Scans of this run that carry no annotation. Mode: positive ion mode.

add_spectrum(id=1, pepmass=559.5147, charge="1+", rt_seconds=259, mz_values=np.array([559.516,122.110,84.910,95.083,83.089,168.065,282.110,557.435,517.332,349.090,95.009,516.239,345.295,60.056,415.224]), intensity_values=np.array([1000,117,116,73,57,47,44,42,38,29,19,14,14,13,7]))

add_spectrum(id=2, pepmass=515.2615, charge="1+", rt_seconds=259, mz_values=np.array([515.259,233.079,55.051,140.083,426.176,251.084,234.181,155.065,141.104,297.128,388.192,84.958,340.194,488.311,125.056,487.274,318.280]), intensity_values=np.array([1000,413,344,307,258,253,211,199,191,181,151,132,129,123,83,42,27]))

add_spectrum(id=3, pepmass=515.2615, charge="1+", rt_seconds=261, mz_values=np.array([515.263,423.231,73.026,111.080,81.067,175.144,179.112,265.110,233.080,96.043,67.054,225.874,238.113,403.680,469.308,277.088,401.273,488.290]), intensity_values=np.array([1000,197,173,156,155,154,133,115,113,109,101,98,89,89,86,69,66,65]))

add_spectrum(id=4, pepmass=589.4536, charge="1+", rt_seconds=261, mz_values=np.array([589.454,315.204,316.207,333.216,242.293,59.047,203.101,410.346,435.318,559.449,91.053,114.091,290.174,541.438,523.414,307.156,108.039,151.084]), intensity_values=np.array([1000,621,155,128,104,102,94,86,76,75,57,53,51,50,49,43,42,41]))

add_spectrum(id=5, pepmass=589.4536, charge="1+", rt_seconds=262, mz_values=np.array([589.450,315.201,333.209,203.106,153.094,290.165,204.103,449.292,409.332,147.080,100.075,523.411,206.115,316.211,109.098,135.086,275.119,340.280]), intensity_values=np.array([1000,711,327,228,216,164,159,148,146,135,115,112,108,92,87,87,78,77]))

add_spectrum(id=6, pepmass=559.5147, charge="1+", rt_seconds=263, mz_values=np.array([559.515,302.270,302.156,305.184,97.103,515.304,184.887,457.288,129.988,514.344,95.089,238.149,514.276,69.071,109.022,272.160,389.194,161.135]), intensity_values=np.array([1000,97,78,65,47,41,40,35,34,33,31,30,28,22,19,18,14,13]))

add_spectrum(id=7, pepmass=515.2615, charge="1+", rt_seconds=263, mz_values=np.array([515.261,184.885,276.958,487.263,185.887,250.113,130.083,95.045,469.300,345.109,251.067,97.069,341.201,488.259,126.024,458.346,278.246,497.262]), intensity_values=np.array([1000,331,309,273,272,258,198,188,181,157,155,149,147,145,141,115,100,89]))

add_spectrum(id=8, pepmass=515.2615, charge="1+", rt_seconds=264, mz_values=np.array([515.261,330.198,489.281,469.307,178.115,201.069,316.143,179.107,396.190,66.990,221.108,469.220,319.139,460.498,466.563,233.070,485.276,215.086]), intensity_values=np.array([1000,300,245,222,206,182,160,158,144,137,134,128,108,77,70,66,61,45]))

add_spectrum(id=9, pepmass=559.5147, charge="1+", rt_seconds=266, mz_values=np.array([559.515,124.109,331.162,87.047,295.278,515.324,513.371,186.095,81.067,154.081,434.250,70.027,306.165]), intensity_values=np.array([1000,99,68,62,61,58,45,39,33,29,26,18,12]))

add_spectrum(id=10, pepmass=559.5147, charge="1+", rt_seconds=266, mz_values=np.array([559.516,515.317,318.164,514.376,399.129,272.167,59.047,351.257,465.270,531.401,513.370,427.096,135.116,162.125,382.302,155.068,140.051,457.466]), intensity_values=np.array([1000,144,75,66,60,57,57,48,45,43,41,40,39,35,34,34,29,16]))

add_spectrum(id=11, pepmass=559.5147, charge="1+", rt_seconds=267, mz_values=np.array([559.514,311.288,117.068,306.164,544.341,413.142,57.068,249.175,515.328,89.057,110.035,515.301,220.132,557.010]), intensity_values=np.array([1000,65,53,45,38,38,27,26,23,21,21,19,16,10]))

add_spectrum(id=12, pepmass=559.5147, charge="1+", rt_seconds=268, mz_values=np.array([559.518,178.094,131.031,515.322,100.079,251.092,288.156,468.361,543.362,154.061,492.105,556.677,101.063,555.862]), intensity_values=np.array([1000,143,126,60,60,57,50,49,32,23,23,23,20,18]))

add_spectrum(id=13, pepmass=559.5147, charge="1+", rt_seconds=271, mz_values=np.array([559.511,457.272,515.319,392.252,57.068,420.095,166.090,513.320,199.101,471.286,556.830,184.889,534.202,514.166]), intensity_values=np.array([1000,73,65,56,51,49,37,29,24,22,21,20,16,15]))

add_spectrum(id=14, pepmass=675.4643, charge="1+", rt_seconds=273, mz_values=np.array([675.462,276.088,81.068,140.070,160.108,133.086,233.134,149.068,419.243,672.349,515.352,346.781,506.686,585.527,57.068,241.072,631.319,219.175]), intensity_values=np.array([1000,57,39,38,27,23,21,20,19,15,14,13,12,12,12,12,11,11]))

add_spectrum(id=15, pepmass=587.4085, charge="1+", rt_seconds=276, mz_values=np.array([587.410,277.152,346.750,163.152,517.264,346.131,81.074,346.793,332.185,512.412,331.171,140.066,306.160,200.862,585.888,207.061,390.311,210.077]), intensity_values=np.array([1000,88,55,47,39,37,36,27,27,27,26,21,20,18,18,16,13,10]))

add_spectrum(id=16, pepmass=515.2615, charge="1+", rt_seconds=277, mz_values=np.array([515.262,126.069,249.117,266.108,180.106,62.986,179.102,138.062,349.188,96.078,333.165,472.325,340.196,204.917,233.077,367.223,159.027,469.324]), intensity_values=np.array([1000,323,283,278,238,202,196,196,191,157,153,151,144,130,123,111,106,98]))

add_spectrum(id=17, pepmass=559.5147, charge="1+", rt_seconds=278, mz_values=np.array([559.516,289.873,306.175,503.343,347.781,189.141,233.077,225.104,489.377,219.098,323.195,92.043,515.317,154.087,487.328,304.155,517.121,382.229]), intensity_values=np.array([1000,80,65,64,42,41,40,40,33,31,30,27,27,24,23,15,15,13]))

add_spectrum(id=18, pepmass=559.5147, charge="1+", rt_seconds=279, mz_values=np.array([559.516,431.358,99.044,226.112,57.031,165.074,60.054,503.294,437.314,220.095,272.160,503.412,303.279,87.047,306.167,399.983,331.133,307.024]), intensity_values=np.array([1000,93,75,68,64,63,61,50,49,39,36,35,32,26,22,19,17,16]))

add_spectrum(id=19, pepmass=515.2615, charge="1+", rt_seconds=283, mz_values=np.array([515.261,124.073,96.040,85.098,353.192,205.082,470.351,141.105,233.077,367.209,473.280,173.059,71.085,107.967,266.114,389.209,415.211,125.069]), intensity_values=np.array([1000,481,384,274,240,237,219,182,166,135,132,120,113,77,75,65,59,49]))

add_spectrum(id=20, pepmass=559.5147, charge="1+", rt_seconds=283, mz_values=np.array([559.518,306.166,81.070,515.319,516.316,160.038,513.358,545.416,482.355]), intensity_values=np.array([1000,126,123,118,79,36,34,29,6]))

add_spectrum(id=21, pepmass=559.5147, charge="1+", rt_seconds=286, mz_values=np.array([559.519,313.236,83.011,123.040,557.606,208.127,306.165,515.318,357.107,70.066,516.309,457.279,209.120,233.077,516.419,193.113,291.799]), intensity_values=np.array([1000,94,83,72,64,62,55,49,47,42,37,33,29,20,18,14,9]))

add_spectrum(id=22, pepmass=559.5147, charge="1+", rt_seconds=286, mz_values=np.array([559.516,140.107,55.054,182.895,87.046,458.275,515.320,514.167,99.078,359.130,440.346,469.337,232.127,258.119,557.336,255.144]), intensity_values=np.array([1000,46,42,42,36,34,31,30,29,25,23,22,21,19,15,12]))

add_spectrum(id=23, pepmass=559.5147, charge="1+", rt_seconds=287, mz_values=np.array([559.516,315.186,308.981,313.242,203.073,515.311,350.720,149.084,209.135,184.886,184.066,112.083,193.114,89.058,234.102,556.339,73.034]), intensity_values=np.array([1000,54,53,49,41,40,38,35,33,30,29,29,21,21,15,14,11]))

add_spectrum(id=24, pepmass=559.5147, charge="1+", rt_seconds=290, mz_values=np.array([559.516,252.120,219.101,250.182,114.102,382.219,469.306,556.747,244.093,458.278,400.288,224.203,556.567,542.521]), intensity_values=np.array([1000,68,65,51,36,28,21,16,14,12,9,8,8,7]))

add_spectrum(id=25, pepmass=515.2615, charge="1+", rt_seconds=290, mz_values=np.array([515.262,425.224,265.113,234.079,81.070,57.068,107.046,124.898,233.084,272.159,236.085,355.235,273.169,313.190,184.889,471.345,513.435,470.302]), intensity_values=np.array([1000,363,330,306,300,277,261,248,238,214,183,180,154,137,137,126,101,62]))

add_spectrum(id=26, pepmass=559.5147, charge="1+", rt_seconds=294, mz_values=np.array([559.515,121.099,292.199,81.032,343.114,125.019,375.325,557.540,515.318,390.064,256.018,513.371,513.006,299.187,197.063,517.338,255.058,501.944]), intensity_values=np.array([1000,69,64,64,62,51,51,45,44,42,37,30,27,26,24,22,19,15]))

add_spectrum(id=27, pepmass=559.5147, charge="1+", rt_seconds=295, mz_values=np.array([559.517,473.260,184.898,233.083,87.979,138.095,516.311,515.319,513.392,139.079,250.883,243.133,186.885,535.259,306.275,246.082,363.174,557.019]), intensity_values=np.array([1000,42,37,36,35,35,34,31,27,26,25,22,19,19,18,16,14,14]))

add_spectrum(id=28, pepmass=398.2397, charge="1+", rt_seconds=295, mz_values=np.array([398.242,216.176,74.029,175.049,91.052,148.109,328.178,73.026,326.287,298.250,365.031,357.331,195.993,183.080,356.351,271.220,164.991,382.226]), intensity_values=np.array([1000,117,114,100,69,66,64,61,52,48,43,41,40,37,30,28,25,24]))

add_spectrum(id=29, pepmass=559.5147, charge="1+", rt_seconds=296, mz_values=np.array([559.515,85.027,184.888,202.139,515.340,413.325,473.259,169.981,111.110,347.135,386.226,158.080,557.613,241.103,123.110,167.073,204.137]), intensity_values=np.array([1000,133,118,80,65,63,59,56,56,55,54,48,37,35,34,34,12]))

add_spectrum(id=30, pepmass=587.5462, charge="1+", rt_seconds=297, mz_values=np.array([587.548,331.312,188.975,221.112,277.055,70.066,315.209,147.083,219.102,163.147,468.706,468.237,221.087,199.112,519.399,445.305,571.392,175.950]), intensity_values=np.array([1000,115,109,97,84,75,68,66,64,58,55,52,51,50,42,42,39,36]))

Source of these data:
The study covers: Scopulariopsis sp, Beauveria sp.
MS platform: 6545 Quadrupole Time-of-Flight
This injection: extract: ethyl acetate; strain: CMB-F638; material: fungal culture extract
Title: FISH LIBRARY Lipodepsipeptides
Repository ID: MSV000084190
